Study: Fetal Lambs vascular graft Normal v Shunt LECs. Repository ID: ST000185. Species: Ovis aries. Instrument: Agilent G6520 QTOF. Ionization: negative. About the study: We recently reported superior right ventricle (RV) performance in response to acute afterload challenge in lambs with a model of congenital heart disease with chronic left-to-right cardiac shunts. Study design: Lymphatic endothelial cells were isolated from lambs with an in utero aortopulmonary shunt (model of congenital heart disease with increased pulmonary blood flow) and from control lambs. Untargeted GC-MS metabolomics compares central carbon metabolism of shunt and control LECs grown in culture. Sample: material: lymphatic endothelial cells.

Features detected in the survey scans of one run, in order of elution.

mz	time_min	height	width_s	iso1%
1115.204	9.48	4.5e3	211	-
1060.229	9.48	3.9e3	211	-
943.316	9.48	3.9e3	212	-
1034.243	9.48	3.0e3	212	-
828.395	9.48	1.9e3	146	-
1126.851	9.48	1.8e3	107	-
1088.873	9.48	1.6e3	129	-
1112.200	9.48	1.5e3	52	-
995.285	9.48	1.5e3	45	-
1027.258	9.50	4.7e3	211	-
1119.193	9.50	3.1e3	165	-
675.512	9.50	2.9e3	96	-
325.185	9.50	1.6e3	55	-
966.814	9.50	1.5e3	21	-
1128.180	9.50	1.5e3	57	-
1146.834	9.50	1.4e3	62	-
763.447	9.52	3.7e3	210	-
1033.246	9.52	1.6e3	134	-
1122.183	9.52	1.3e3	50	-
1067.558	9.53	2.0e3	78	-
1127.512	9.53	1.7e3	58	-
1186.142	9.53	1.4e3	60	-
849.385	9.53	1.4e3	51	-
1087.542	9.55	2.2e3	78	-
672.514	9.55	1.6e3	62	-
1022.264	9.55	1.4e3	55	-
1031.249	9.57	3.5e3	212	-
768.439	9.57	3.5e3	212	-
1150.161	9.57	2.8e3	211	-
681.500	9.57	2.5e3	197	-
1025.260	9.57	2.3e3	53	-
1107.530	9.57	2.0e3	123	-
1152.159	9.57	1.3e3	82	-
826.398	9.58	4.9e3	212	-
382.720	9.58	4.5e3	212	-
942.315	9.58	4.2e3	212	-
739.459	9.58	3.0e3	131	-
588.572	9.58	1.7e3	199	-
652.522	9.58	1.6e3	42	-
980.275	9.58	1.4e3	9	-
1008.266	9.58	1.3e3	39	-
851.385	9.60	4.6e3	211	-
1002.271	9.60	3.5e3	212	66
1144.839	9.60	1.8e3	49	-
1117.198	9.63	5.0e3	205	-
1106.864	9.63	2.2e3	62	-
1062.227	9.63	2.2e3	66	60
1125.520	9.63	2.0e3	69	-
592.565	9.63	1.5e3	115	-
1036.238	9.63	1.4e3	161	-
621.545	9.65	3.2e3	212	-
1004.269	9.65	1.5e3	206	-
388.828	9.65	1.3e3	21	-
650.524	9.67	4.6e3	211	-
1091.205	9.67	2.2e3	211	-
940.319	9.68	4.4e3	212	-
755.984	9.68	2.2e3	186	-
1121.184	9.68	1.4e3	68	-
617.551	9.72	3.0e3	208	-
589.570	9.72	2.2e3	83	-
1083.219	9.72	1.8e3	47	-
390.714	9.72	1.6e3	28	-
887.352	9.72	1.5e3	103	-
278.944	9.73	1.4e3	35	-
1144.829	9.78	1.5e3	23	-
645.531	9.80	1.7e3	118	-
1005.983	9.80	1.7e3	202	-
1068.889	9.82	1.9e3	71	-
390.827	9.82	1.4e3	33	-
1068.224	9.85	1.9e3	51	-
589.572	9.87	1.9e3	23	-
212.020	9.92	1.7e3	31	-
937.317	9.92	1.4e3	7	-
1067.553	9.95	1.9e3	16	-
131.047	9.97	3.0e3	13	-
256.897	9.97	2.1e3	13	-
799.414	9.97	1.4e3	16	-
388.822	9.97	1.3e3	7	-
856.981	10.00	1.9e3	195	-
164.836	10.03	3.1e3	70	-
186.918	10.03	1.9e3	18	-
144.066	10.03	1.9e3	64	-
173.104	10.05	2.1e3	39	-
256.900	10.05	1.5e3	8	-
276.946	10.08	1.7e3	4	-
959.973	10.10	2.3e3	186	-
135.029	10.10	1.7e3	13	-
964.312	10.10	1.3e3	12	-
588.570	10.12	1.4e3	12	-
201.801	10.15	2.3e3	51	-
188.913	10.15	1.8e3	19	-
295.049	10.15	1.8e3	7	-
214.834	10.15	1.3e3	6	-
146.082	10.17	3.2e3	9	-
421.822	10.17	2.3e3	4	-
322.855	10.17	2.2e3	4	-
278.060	10.17	2.0e3	4	-
380.815	10.17	1.5e3	4	-
361.866	10.18	5.0e3	6	-
359.869	10.18	4.1e3	5	-
